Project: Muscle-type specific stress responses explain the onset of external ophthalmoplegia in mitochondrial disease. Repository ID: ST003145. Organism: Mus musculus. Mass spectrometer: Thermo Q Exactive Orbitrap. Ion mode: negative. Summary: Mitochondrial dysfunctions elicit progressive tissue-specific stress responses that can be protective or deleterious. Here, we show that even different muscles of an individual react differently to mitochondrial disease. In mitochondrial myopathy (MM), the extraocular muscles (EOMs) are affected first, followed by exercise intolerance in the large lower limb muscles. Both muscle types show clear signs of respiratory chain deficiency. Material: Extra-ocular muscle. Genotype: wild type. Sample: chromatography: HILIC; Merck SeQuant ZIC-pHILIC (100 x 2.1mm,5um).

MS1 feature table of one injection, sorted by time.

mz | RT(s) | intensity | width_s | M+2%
62.013 | 8 | 2.6e5 | 7 | -
61.056 | 8 | 2.5e5 | 6 | -
73.030 | 12 | 2.2e5 | 16 | -
154.087 | 12 | 1.9e5 | 5 | -
90.028 | 14 | 2.1e5 | 13 | -
60.995 | 19 | 4.6e6 | 11 | -
116.072 | 19 | 3.0e5 | 44 | -
75.009 | 20 | 2.4e5 | 10 | -
129.092 | 20 | 2.1e5 | 13 | -
61.005 | 21 | 5.8e6 | 8 | -
89.025 | 21 | 4.6e6 | 26 | -
60.022 | 22 | 2.6e5 | 20 | -
115.040 | 30 | 2.6e5 | 27 | -
102.056 | 37 | 2.5e5 | 8 | -
91.022 | 38 | 1.0e6 | 26 | -
117.020 | 40 | 2.0e5 | 20 | -
199.170 | 42 | 3.1e5 | 20 | -
89.025 | 44 | 4.3e6 | 49 | -
60.997 | 44 | 1.7e6 | 7 | -
169.098 | 44 | 2.6e5 | 16 | -
86.025 | 45 | 2.5e5 | 23 | -
60.022 | 46 | 3.1e5 | 7 | -
87.045 | 46 | 2.5e5 | 23 | -
72.009 | 46 | 2.5e5 | 11 | -
61.005 | 49 | 2.0e6 | 7 | -
62.013 | 49 | 3.3e5 | 43 | -
121.041 | 57 | 2.8e5 | 19 | -
87.009 | 64 | 3.6e5 | 37 | -
169.098 | 64 | 2.8e5 | 16 | -
102.056 | 65 | 2.1e5 | 33 | -
213.078 | 69 | 3.0e5 | 27 | -
91.022 | 70 | 1.2e6 | 81 | -
87.045 | 71 | 2.7e5 | 19 | -
129.092 | 73 | 2.8e5 | 17 | -
154.087 | 75 | 2.4e5 | 10 | -
60.995 | 76 | 5.0e6 | 6 | -
60.996 | 76 | 2.7e6 | 5 | -
227.202 | 79 | 2.9e5 | 39 | -
121.041 | 80 | 2.3e5 | 36 | -
72.009 | 81 | 2.7e5 | 8 | -
61.012 | 83 | 5.2e5 | 6 | -
75.009 | 85 | 2.3e5 | 31 | -
61.005 | 86 | 6.0e6 | 6 | -
60.988 | 92 | 2.2e6 | 17 | -
60.981 | 94 | 6.7e6 | 8 | -
116.072 | 94 | 2.4e5 | 8 | -
61.006 | 95 | 6.3e6 | 8 | -
89.025 | 95 | 4.0e6 | 11 | -
61.998 | 96 | 9.1e5 | 7 | -
72.009 | 96 | 3.0e5 | 16 | -
116.929 | 98 | 2.0e5 | 12 | -
169.098 | 99 | 2.0e5 | 14 | -
213.079 | 100 | 1.8e5 | 8 | -
60.981 | 102 | 3.9e6 | 5 | -
166.054 | 107 | 1.0e6 | 45 | -
404.188 | 110 | 2.0e5 | 11 | -
73.030 | 110 | 1.7e5 | 7 | -
61.006 | 111 | 5.4e6 | 6 | -
91.040 | 113 | 3.0e5 | 7 | -
60.981 | 117 | 4.0e6 | 6 | -
87.009 | 117 | 3.2e5 | 18 | -
115.040 | 117 | 2.6e5 | 25 | -
60.988 | 118 | 2.1e6 | 16 | -
60.998 | 118 | 1.6e6 | 20 | -
60.980 | 119 | 6.8e6 | 19 | -
61.006 | 119 | 4.4e6 | 7 | -
339.327 | 123 | 3.5e6 | 13 | -
219.186 | 125 | 9.7e5 | 7 | -
465.305 | 126 | 2.9e6 | 16 | -
212.178 | 127 | 2.2e6 | 19 | -
325.275 | 129 | 2.4e6 | 16 | -
353.201 | 129 | 2.3e6 | 16 | -
409.312 | 129 | 2.2e6 | 9 | -
205.672 | 129 | 1.9e6 | 7 | -
473.282 | 129 | 1.7e6 | 10 | -
325.184 | 130 | 6.0e6 | 13 | -
309.173 | 130 | 5.2e6 | 15 | -
198.163 | 130 | 4.0e6 | 14 | -
70.818 | 130 | 3.7e6 | 21 | -
255.128 | 130 | 3.3e6 | 13 | -
291.200 | 130 | 2.3e6 | 9 | -
595.568 | 130 | 2.0e6 | 9 | -
63.061 | 130 | 1.3e6 | 14 | -
301.266 | 130 | 1.3e6 | 10 | -
77.272 | 130 | 9.3e5 | 8 | -
339.200 | 131 | 3.5e6 | 13 | -
279.163 | 131 | 2.4e6 | 12 | -
298.283 | 131 | 2.1e6 | 22 | -
63.062 | 131 | 1.9e6 | 13 | -
305.216 | 131 | 1.2e6 | 9 | -
63.173 | 131 | 8.6e5 | 8 | -
297.163 | 132 | 6.2e6 | 10 | -
191.155 | 132 | 5.2e6 | 13 | -
355.286 | 132 | 4.6e6 | 12 | -
205.170 | 132 | 4.3e6 | 10 | -
397.333 | 132 | 4.1e6 | 10 | -
255.215 | 132 | 3.9e6 | 13 | -
369.301 | 132 | 3.5e6 | 13 | -
425.364 | 132 | 2.2e6 | 15 | -
59.947 | 132 | 1.6e6 | 9 | -
283.229 | 133 | 4.0e6 | 15 | -
319.228 | 133 | 4.0e6 | 12 | -
553.519 | 133 | 3.8e6 | 16 | -
277.217 | 133 | 3.4e6 | 13 | -
383.317 | 133 | 3.3e6 | 12 | -
411.348 | 133 | 2.3e6 | 15 | -
198.664 | 133 | 1.8e6 | 13 | -
251.202 | 133 | 1.2e6 | 7 | -
283.285 | 134 | 5.6e6 | 15 | -
184.147 | 134 | 4.9e6 | 13 | -
283.215 | 134 | 2.3e6 | 16 | -
509.288 | 134 | 2.3e6 | 14 | -
283.299 | 134 | 1.5e6 | 13 | -
267.233 | 134 | 1.4e6 | 15 | -
613.544 | 135 | 6.3e6 | 15 | -
311.223 | 135 | 4.9e6 | 14 | -
327.290 | 135 | 2.1e6 | 20 | -
525.489 | 135 | 1.7e6 | 10 | -
67.177 | 135 | 1.5e6 | 12 | -
177.139 | 137 | 5.8e6 | 12 | -
236.105 | 137 | 5.2e6 | 12 | -
295.228 | 137 | 5.0e6 | 10 | -
283.134 | 137 | 4.5e6 | 21 | -
220.147 | 137 | 3.3e6 | 10 | -
255.122 | 137 | 3.2e6 | 17 | -
283.192 | 137 | 2.5e6 | 9 | -
225.186 | 137 | 2.5e6 | 14 | -
275.202 | 137 | 2.5e6 | 12 | -
483.442 | 137 | 2.3e6 | 8 | -
63.810 | 137 | 2.3e6 | 17 | -
255.255 | 137 | 2.1e6 | 10 | -
283.295 | 137 | 1.6e6 | 10 | -
241.181 | 138 | 5.1e6 | 12 | -
341.270 | 138 | 4.8e6 | 12 | -
221.155 | 138 | 4.7e6 | 9 | -
255.251 | 138 | 3.7e6 | 13 | -
277.182 | 138 | 3.5e6 | 14 | -
257.212 | 138 | 2.5e6 | 13 | -
239.129 | 138 | 2.5e6 | 9 | -
269.131 | 138 | 2.0e6 | 14 | -
206.160 | 138 | 1.4e6 | 10 | -
199.170 | 139 | 5.2e6 | 12 | -
255.197 | 139 | 3.0e6 | 12 | -
213.186 | 139 | 1.9e6 | 13 | -
194.988 | 139 | 1.1e6 | 7 | -
315.254 | 140 | 6.5e6 | 13 | -
163.123 | 140 | 6.2e6 | 10 | -
327.255 | 140 | 4.1e6 | 12 | -
435.250 | 140 | 4.1e6 | 14 | -
227.165 | 140 | 3.6e6 | 12 | -
329.270 | 140 | 3.4e6 | 22 | -
371.281 | 140 | 2.6e6 | 17 | -
227.084 | 140 | 2.1e6 | 7 | -
357.265 | 140 | 1.9e6 | 12 | -
585.510 | 140 | 1.7e6 | 14 | -
255.160 | 140 | 1.6e6 | 13 | -
239.060 | 140 | 1.2e6 | 14 | -
373.260 | 140 | 1.1e6 | 10 | -
269.176 | 140 | 9.6e5 | 12 | -
343.249 | 140 | 9.2e5 | 8 | -
283.277 | 141 | 6.8e6 | 10 | -
213.150 | 141 | 4.0e6 | 9 | -
522.284 | 141 | 1.8e6 | 12 | -
314.242 | 141 | 1.8e6 | 15 | -
336.327 | 141 | 1.7e6 | 21 | -
187.134 | 141 | 8.6e5 | 7 | -
89.025 | 142 | 6.1e6 | 99 | -
357.301 | 144 | 6.4e6 | 31 | -
217.053 | 144 | 4.1e6 | 10 | -
243.196 | 144 | 3.7e6 | 14 | -
418.318 | 144 | 2.5e6 | 14 | -
229.181 | 144 | 2.0e6 | 7 | -
185.137 | 144 | 1.5e6 | 14 | -
253.145 | 144 | 1.3e6 | 12 | -
599.321 | 144 | 1.3e6 | 9 | -
351.218 | 144 | 1.2e6 | 12 | -
285.279 | 144 | 9.9e5 | 8 | -
257.176 | 144 | 8.1e5 | 14 | -
401.291 | 145 | 2.8e6 | 29 | -
178.129 | 145 | 1.4e6 | 8 | -
216.056 | 145 | 1.1e6 | 13 | -
268.068 | 146 | 4.8e6 | 10 | -
329.234 | 146 | 3.3e6 | 17 | -
299.223 | 146 | 3.3e6 | 13 | -
149.609 | 146 | 1.5e6 | 6 | -
215.129 | 146 | 1.0e6 | 16 | -
155.108 | 146 | 9.0e5 | 9 | -
149.108 | 147 | 6.0e6 | 10 | -
199.134 | 147 | 3.1e6 | 16 | -
201.113 | 147 | 2.2e6 | 13 | -
390.286 | 147 | 1.1e6 | 13 | -
215.165 | 148 | 1.5e6 | 19 | -
171.121 | 148 | 8.4e5 | 22 | -
478.294 | 149 | 3.0e6 | 14 | -
164.113 | 151 | 1.4e6 | 8 | -
227.129 | 151 | 1.3e6 | 13 | -
173.118 | 151 | 1.1e6 | 9 | -
300.227 | 151 | 6.2e5 | 7 | -
315.145 | 151 | 5.6e5 | 8 | -
143.108 | 152 | 4.2e6 | 15 | -
